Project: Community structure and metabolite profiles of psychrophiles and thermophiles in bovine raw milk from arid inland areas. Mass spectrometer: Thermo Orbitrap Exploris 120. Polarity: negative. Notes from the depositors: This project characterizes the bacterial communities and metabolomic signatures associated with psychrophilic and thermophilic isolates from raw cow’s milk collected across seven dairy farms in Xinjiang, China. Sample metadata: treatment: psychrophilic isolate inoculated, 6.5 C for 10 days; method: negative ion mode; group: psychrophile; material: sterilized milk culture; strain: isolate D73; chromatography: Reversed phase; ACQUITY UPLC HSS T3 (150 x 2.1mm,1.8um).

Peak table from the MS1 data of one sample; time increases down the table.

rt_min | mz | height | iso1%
0.70 | 115.0039 | 3.1e4 | -
0.70 | 351.8700 | 2.8e4 | -
0.70 | 214.9496 | 2.5e4 | -
0.70 | 446.8487 | 1.8e4 | -
0.70 | 313.9315 | 1.3e4 | -
0.71 | 411.1150 | 1.2e4 | -
0.71 | 121.0298 | 4.8e4 | -
0.71 | 395.9144 | 3.9e4 | -
0.72 | 177.9034 | 1.4e5 | -
0.72 | 215.8771 | 1.1e5 | -
0.72 | 153.0196 | 8.3e4 | -
0.72 | 396.9134 | 7.7e4 | -
0.72 | 214.8802 | 6.5e4 | -
0.72 | 393.9139 | 4.9e4 | -
0.72 | 394.9127 | 4.9e4 | -
0.72 | 398.9158 | 3.5e4 | -
0.72 | 392.9127 | 2.8e4 | -
0.72 | 203.0565 | 1.3e4 | -
0.72 | 276.9320 | 2.0e5 | -
0.72 | 231.8031 | 1.9e5 | -
0.72 | 234.8025 | 1.9e5 | -
0.72 | 212.1044 | 1.9e5 | -
0.72 | 232.8019 | 1.8e5 | -
0.72 | 199.8053 | 1.7e5 | -
0.72 | 197.0225 | 1.6e5 | -
0.72 | 215.0330 | 1.5e5 | -
0.72 | 167.8346 | 1.4e5 | -
0.72 | 329.9232 | 1.4e5 | -
0.72 | 354.9124 | 1.2e5 | -
0.72 | 260.8338 | 1.2e5 | -
0.72 | 132.0305 | 1.0e5 | -
0.72 | 146.0462 | 9.6e4 | -
0.72 | 308.0994 | 8.9e4 | -
0.72 | 356.9159 | 8.8e4 | -
0.72 | 235.8003 | 8.7e4 | -
0.72 | 179.0564 | 8.6e4 | -
0.72 | 177.0407 | 8.2e4 | -
0.72 | 300.9995 | 8.1e4 | 14
0.72 | 352.9113 | 8.0e4 | -
0.72 | 129.0196 | 7.6e4 | -
0.72 | 447.0917 | 7.4e4 | -
0.72 | 350.9116 | 7.3e4 | -
0.72 | 238.7962 | 7.0e4 | -
0.72 | 333.9030 | 6.8e4 | -
0.72 | 238.8023 | 6.6e4 | -
0.72 | 173.0821 | 6.5e4 | -
0.72 | 133.0145 | 6.4e4 | -
0.72 | 253.9419 | 6.4e4 | -
0.72 | 351.9133 | 6.0e4 | -
0.72 | 332.9019 | 5.9e4 | -
0.72 | 348.9143 | 5.9e4 | -
0.72 | 188.0567 | 5.9e4 | -
0.72 | 353.9130 | 5.8e4 | -
0.72 | 503.1291 | 5.6e4 | 17
0.72 | 212.8834 | 5.5e4 | -
0.72 | 135.0302 | 4.8e4 | -
0.72 | 149.0458 | 4.5e4 | -
0.72 | 275.9359 | 4.4e4 | -
0.72 | 338.9032 | 4.4e4 | -
0.72 | 173.0563 | 4.3e4 | -
0.72 | 237.0619 | 3.9e4 | -
0.72 | 125.0247 | 3.8e4 | -
0.72 | 443.1412 | 3.5e4 | -
0.72 | 175.0614 | 3.4e4 | -
0.72 | 358.9122 | 3.3e4 | -
0.72 | 198.0887 | 3.3e4 | -
0.72 | 130.0512 | 3.2e4 | -
0.72 | 174.0411 | 3.2e4 | -
0.72 | 302.9285 | 3.2e4 | -
0.72 | 245.0438 | 3.1e4 | -
0.72 | 277.9318 | 3.0e4 | -
0.72 | 274.0936 | 3.0e4 | -
0.72 | 240.7991 | 3.0e4 | -
0.72 | 292.1042 | 2.9e4 | -
0.72 | 221.0669 | 2.7e4 | -
0.72 | 449.0889 | 2.7e4 | -
0.72 | 193.0356 | 2.7e4 | -
0.72 | 126.0312 | 2.6e4 | -
0.72 | 156.0783 | 2.5e4 | -
0.72 | 295.0302 | 2.4e4 | -
0.72 | 202.8288 | 2.3e4 | -
0.72 | 204.8258 | 2.3e4 | -
0.72 | 105.0196 | 2.2e4 | -
0.72 | 320.9387 | 2.2e4 | -
0.72 | 325.1176 | 2.2e4 | -
0.72 | 159.8454 | 2.1e4 | -
0.72 | 186.0775 | 2.1e4 | -
0.72 | 160.0618 | 2.0e4 | -
0.72 | 161.8425 | 2.0e4 | -
0.72 | 205.0719 | 1.8e4 | -
0.72 | 144.0305 | 1.7e4 | -
0.72 | 202.0723 | 1.7e4 | -
0.72 | 481.0632 | 1.6e4 | -
0.72 | 114.0199 | 1.5e4 | -
0.72 | 127.0039 | 1.5e4 | -
0.72 | 187.0727 | 1.4e4 | -
0.72 | 193.0146 | 1.4e4 | -
0.72 | 166.0513 | 1.3e4 | -
0.72 | 246.0624 | 1.3e4 | -
0.72 | 182.0098 | 1.2e4 | -
0.72 | 154.9989 | 1.2e4 | -
0.73 | 306.8575 | 1.9e5 | -
0.73 | 128.8924 | 1.5e5 | -
0.73 | 130.8895 | 1.5e5 | -
0.73 | 233.8000 | 1.4e5 | -
0.73 | 314.8584 | 1.4e5 | -
0.73 | 228.8041 | 1.4e5 | -
0.73 | 254.9389 | 1.3e5 | -
0.73 | 311.8565 | 1.3e5 | -
0.73 | 234.9313 | 1.2e5 | -
0.73 | 308.8557 | 1.2e5 | -
0.73 | 197.9583 | 1.1e5 | -
0.73 | 267.0726 | 1.1e5 | -
0.73 | 144.8699 | 9.7e4 | -
0.73 | 429.1256 | 8.5e4 | -
0.73 | 334.9014 | 7.4e4 | -
0.73 | 251.9457 | 6.9e4 | -
0.73 | 258.9215 | 6.6e4 | -
0.73 | 132.8867 | 6.2e4 | -
0.73 | 199.9541 | 5.8e4 | -
0.73 | 421.0663 | 5.7e4 | -
0.73 | 236.9283 | 5.7e4 | -
0.73 | 311.9125 | 5.6e4 | -
0.73 | 152.8724 | 5.2e4 | -
0.73 | 254.8466 | 5.0e4 | -
0.73 | 380.9061 | 4.4e4 | -
0.73 | 200.9512 | 4.0e4 | -
0.73 | 148.8641 | 3.6e4 | -
0.73 | 170.8292 | 3.4e4 | -
0.73 | 165.0407 | 2.7e4 | -
0.73 | 187.1091 | 2.7e4 | -
0.73 | 315.9050 | 2.6e4 | -
0.73 | 195.0512 | 2.6e4 | -
0.73 | 233.9349 | 2.3e4 | -
0.73 | 379.9092 | 2.2e4 | -
0.73 | 278.9291 | 2.2e4 | -
0.73 | 440.8731 | 2.2e4 | -
0.73 | 160.8929 | 2.2e4 | -
0.73 | 378.0893 | 2.1e4 | -
0.73 | 154.8988 | 1.9e4 | -
0.73 | 316.9016 | 1.5e4 | -
0.73 | 182.8568 | 1.8e5 | -
0.73 | 336.9004 | 1.5e5 | -
0.73 | 212.9279 | 1.5e5 | -
0.73 | 246.8461 | 1.0e5 | -
0.73 | 287.9119 | 1.0e5 | -
0.73 | 364.8895 | 9.5e4 | -
0.73 | 249.8452 | 9.3e4 | -
0.73 | 268.9017 | 7.3e4 | -
0.73 | 184.8588 | 6.8e4 | -
0.73 | 289.9083 | 6.7e4 | -
0.73 | 181.8574 | 6.4e4 | -
0.73 | 174.9472 | 6.3e4 | -
0.73 | 251.8451 | 6.0e4 | -
0.73 | 160.8422 | 4.9e4 | -
0.73 | 179.8566 | 4.5e4 | -
0.73 | 337.8989 | 3.9e4 | -
0.73 | 236.9168 | 2.6e4 | -
0.73 | 140.9761 | 2.3e4 | -
0.73 | 334.8137 | 2.1e4 | -
0.73 | 142.9731 | 1.9e4 | -
0.74 | 182.8619 | 1.8e5 | -
0.74 | 155.9114 | 1.7e5 | -
0.74 | 179.8611 | 1.6e5 | -
0.74 | 290.9051 | 1.2e5 | -
0.74 | 234.9210 | 1.1e5 | -
0.74 | 366.8861 | 7.9e4 | 24
0.74 | 252.8813 | 6.1e4 | -
0.74 | 180.8561 | 5.6e4 | -
0.74 | 335.9025 | 5.3e4 | -
0.74 | 250.8801 | 4.6e4 | -
0.74 | 233.9246 | 3.2e4 | -
0.74 | 238.9131 | 2.4e4 | -
0.74 | 292.8912 | 2.3e4 | -
0.74 | 336.8144 | 2.2e4 | -
0.74 | 137.8738 | 2.1e4 | -
0.74 | 333.8155 | 1.8e4 | -
0.74 | 252.8455 | 1.4e5 | -
0.74 | 235.9540 | 1.4e5 | -
0.74 | 257.8205 | 1.2e5 | -
0.74 | 171.9471 | 1.1e5 | -
0.74 | 250.8439 | 1.1e5 | -
0.74 | 255.8231 | 1.0e5 | -
0.74 | 248.8439 | 9.0e4 | -
0.74 | 339.9276 | 6.9e4 | -
0.74 | 279.9607 | 5.3e4 | -
0.74 | 170.9973 | 3.9e4 | -
0.75 | 261.8221 | 1.8e5 | -
0.75 | 258.8223 | 1.1e5 | -
0.75 | 124.9842 | 1.1e5 | -
0.75 | 138.8903 | 6.8e4 | -
0.75 | 192.8562 | 4.1e4 | -
0.75 | 187.0422 | 4.0e4 | -
0.75 | 130.9924 | 3.9e4 | -
0.75 | 159.9656 | 2.2e4 | -
0.75 | 194.8538 | 1.8e4 | -
0.75 | 140.9864 | 1.2e5 | -
0.75 | 395.8823 | 6.2e4 | -
0.75 | 174.8398 | 5.3e4 | -
0.75 | 310.9037 | 4.9e4 | -
